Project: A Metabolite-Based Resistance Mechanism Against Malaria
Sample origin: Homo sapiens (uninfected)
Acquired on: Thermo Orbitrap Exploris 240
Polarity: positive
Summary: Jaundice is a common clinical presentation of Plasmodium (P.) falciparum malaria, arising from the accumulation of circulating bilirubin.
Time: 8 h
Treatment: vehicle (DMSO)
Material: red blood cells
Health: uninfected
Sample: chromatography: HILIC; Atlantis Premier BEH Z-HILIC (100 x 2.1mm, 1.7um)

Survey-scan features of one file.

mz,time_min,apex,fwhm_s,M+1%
274.0853,8.85,1.4e5,12,15
133.0733,8.85,1.1e5,5,-
176.0292,8.85,9.4e4,11,-
162.0759,8.85,7.2e4,69,-
90.0548,8.86,3.5e5,22,-
176.0403,8.86,2.4e5,3,-
184.0900,8.86,6.6e4,13,-
283.0621,8.86,6.3e4,6,-
185.9831,8.88,3.2e5,32,-
151.0963,8.88,7.7e4,63,-
118.0861,8.91,4.0e5,5,-
244.0278,8.91,8.3e4,14,-
86.0599,8.91,8.2e4,11,-
184.9853,8.92,3.4e5,25,-
192.0143,8.92,2.6e5,14,-
88.0755,8.92,2.4e5,15,-
329.0916,8.92,1.2e5,12,-
278.1230,8.92,5.9e4,12,-
176.0404,8.94,4.8e5,6,-
378.1776,8.94,9.8e4,11,-
192.1228,8.94,8.5e4,39,-
227.1387,8.94,6.3e4,13,-
509.2468,8.96,2.2e5,14,24
152.0218,8.96,2.1e5,14,-
132.0675,8.96,1.6e5,6,-
406.1313,8.96,8.7e4,11,-
190.1296,8.96,7.6e4,15,-
114.0660,8.97,5.0e5,14,-
323.0836,8.97,1.4e5,12,-
133.0825,8.97,1.0e5,7,-
384.1495,8.97,7.8e4,10,-
263.1367,8.97,6.8e4,11,-
276.9988,8.97,6.1e4,11,-
482.4044,8.97,5.9e4,63,-
422.1053,8.97,5.9e4,10,-
249.1554,8.99,1.5e5,14,-
233.0783,8.99,8.1e4,43,-
460.1608,8.99,8.0e4,11,-
424.3627,8.99,7.0e4,62,-
136.0478,9.00,5.0e5,14,5
438.1789,9.00,3.9e5,12,14
132.0712,9.00,1.3e5,6,-
563.2402,9.00,8.2e4,8,-
342.0451,9.00,6.9e4,10,-
286.1249,9.00,6.3e4,11,-
307.1097,9.02,3.9e5,12,-
678.3352,9.02,2.9e5,7,28
569.2481,9.02,2.0e5,10,18
264.1429,9.02,1.6e5,10,-
454.1528,9.02,1.1e5,11,-
301.1016,9.02,1.0e5,9,-
700.3172,9.02,9.7e4,10,31
809.4043,9.02,8.3e4,6,-
118.0861,9.03,3.6e5,6,-
432.1708,9.03,3.1e5,11,13
525.2843,9.03,2.2e5,6,-
582.2015,9.03,1.1e5,6,-
612.8007,9.03,1.0e5,6,-
447.1264,9.03,7.5e4,6,-
604.1835,9.03,6.9e4,7,-
451.1325,9.03,6.8e4,6,-
516.1220,9.03,6.7e4,6,-
356.1957,9.03,6.0e4,14,-
94.0618,9.05,2.0e5,7,-
298.9806,9.05,9.9e4,13,-
83.0602,9.06,1.9e5,12,-
344.1463,9.06,6.2e4,6,-
228.1955,9.08,8.8e4,59,-
114.0911,9.11,1.4e5,50,-
287.0804,9.13,7.0e4,61,-
194.1173,9.14,4.1e5,38,-
118.0861,9.17,4.5e5,16,-
148.0036,9.17,7.1e4,7,-
247.1083,9.19,2.9e5,10,9
72.0807,9.19,2.9e5,10,-
169.9855,9.19,2.8e5,9,-
171.1489,9.19,2.1e5,6,-
368.2193,9.19,9.7e4,14,22
132.1017,9.20,3.7e5,27,-
124.0787,9.20,3.0e5,10,-
162.1122,9.20,2.1e5,22,10
185.9594,9.20,1.6e5,9,-
180.0031,9.20,6.5e4,12,-
143.0483,9.20,6.2e4,7,-
263.0823,9.22,5.9e5,11,9
102.0547,9.22,1.0e5,9,-
173.0782,9.22,7.7e4,35,-
129.0656,9.23,3.8e5,10,6
164.0292,9.23,1.2e5,11,-
182.1649,9.25,1.7e5,44,-
156.1493,9.25,9.9e4,62,-
374.3009,9.25,6.0e4,30,-
72.0807,9.30,2.5e5,6,-
305.1478,9.31,6.8e4,16,-
182.1649,9.33,1.9e5,4,-
226.9512,9.33,7.0e4,19,-
184.1805,9.36,2.6e5,33,-
114.0660,9.37,6.5e5,30,-
118.0861,9.37,4.2e5,14,-
139.1228,9.39,3.2e5,272,-
72.0807,9.40,2.7e5,13,-
88.0755,9.40,2.4e5,20,-
157.1333,9.40,9.8e4,63,-
210.1962,9.40,9.7e4,65,-
159.1490,9.40,6.1e4,60,-
114.0911,9.42,1.5e5,16,-
115.1228,9.43,4.5e5,19,-
69.0446,9.43,8.2e4,65,-
64.0157,9.45,2.9e5,24,-
116.1068,9.45,9.4e4,61,-
144.1381,9.45,7.5e4,62,-
185.9831,9.47,3.0e5,27,-
184.1805,9.47,2.6e5,16,-
240.1803,9.47,1.3e5,36,-
242.9251,9.48,6.2e4,18,-
102.1275,9.50,2.4e5,62,-
83.0602,9.50,1.8e5,28,-
284.2064,9.50,1.2e5,58,-
97.0758,9.50,8.4e4,62,-
375.3212,9.51,1.1e5,32,-
303.8833,9.51,6.8e4,20,-
190.9791,9.51,6.5e4,60,-
195.1226,9.53,2.8e5,58,-
118.1224,9.53,6.2e4,62,-
166.0529,9.56,3.3e5,6,-
247.1082,9.56,1.5e5,4,-
256.1752,9.56,1.2e5,60,-
368.2192,9.56,8.7e4,4,-
283.0694,9.57,5.5e5,6,-
299.0433,9.57,5.4e5,5,8
64.0156,9.57,3.1e5,6,-
88.0754,9.57,3.0e5,12,-
72.0806,9.57,2.4e5,6,-
102.1275,9.57,2.2e5,6,-
559.1235,9.57,9.6e4,4,-
543.1494,9.57,8.7e4,5,-
352.2455,9.57,7.6e4,4,-
315.0173,9.57,6.3e4,3,-
521.1678,9.59,5.3e5,5,-
185.9831,9.59,3.3e5,136,-
537.1419,9.59,2.6e5,6,-
203.2228,9.59,1.2e5,6,-
172.1330,9.59,9.8e4,62,-
759.2660,9.60,5.9e5,5,26
184.9853,9.60,4.7e5,57,-
132.1017,9.60,4.6e5,40,-
172.0668,9.60,2.2e5,10,-
775.2395,9.60,2.1e5,6,-
555.1054,9.60,1.5e5,6,-
298.1541,9.60,1.5e5,6,-
344.2274,9.60,9.7e4,64,-
189.1231,9.60,6.9e4,5,-
166.0530,9.62,5.4e5,7,-
171.1489,9.62,2.6e5,40,-
552.0973,9.62,2.2e5,6,-
370.1749,9.62,1.6e5,6,-
629.2259,9.62,1.6e5,13,-
793.2039,9.62,1.3e5,6,-
360.0043,9.62,1.3e5,5,-
300.2012,9.62,1.2e5,64,-
404.1513,9.64,3.5e5,10,-
756.2592,9.64,3.1e5,12,-
748.2746,9.64,2.9e5,6,53
295.0250,9.64,2.1e5,13,-
302.1141,9.64,1.9e5,15,-
144.0653,9.64,1.4e5,117,-
297.0205,9.64,1.0e5,4,-
618.2348,9.65,6.3e5,13,50
503.2002,9.65,4.4e5,11,-
81.9210,9.65,3.6e5,11,-
214.1183,9.65,2.4e5,7,-
268.1035,9.65,1.5e5,5,-
790.1955,9.65,1.1e5,6,-
283.1124,9.65,7.7e4,6,-
541.1140,9.67,2.5e5,9,-
536.1195,9.67,2.5e5,11,-
537.1158,9.67,2.4e5,12,-
502.1851,9.67,1.8e5,13,-
263.0918,9.67,1.8e5,6,-
284.1410,9.67,1.5e5,6,-
83.6958,9.67,1.0e5,4,-
278.0599,9.67,1.0e5,6,-
70.0648,9.67,6.9e4,5,-
521.2413,9.68,3.6e5,12,-
760.3599,9.68,3.6e5,12,44
191.1024,9.68,2.7e5,6,-
88.0752,9.68,2.2e5,8,-
615.2259,9.68,2.1e5,9,-
452.2164,9.68,1.7e5,6,-
123.0551,9.68,1.5e5,91,-
429.2004,9.68,1.2e5,4,-
477.2264,9.70,6.3e5,9,-
239.1279,9.70,6.0e5,7,-
618.7363,9.70,3.7e5,12,-
872.3072,9.70,2.1e5,10,76
410.1650,9.70,2.1e5,10,-
532.1112,9.70,2.1e5,8,-
336.0518,9.70,2.1e5,11,-
543.1133,9.70,1.6e5,8,-
528.1198,9.70,1.6e5,7,-
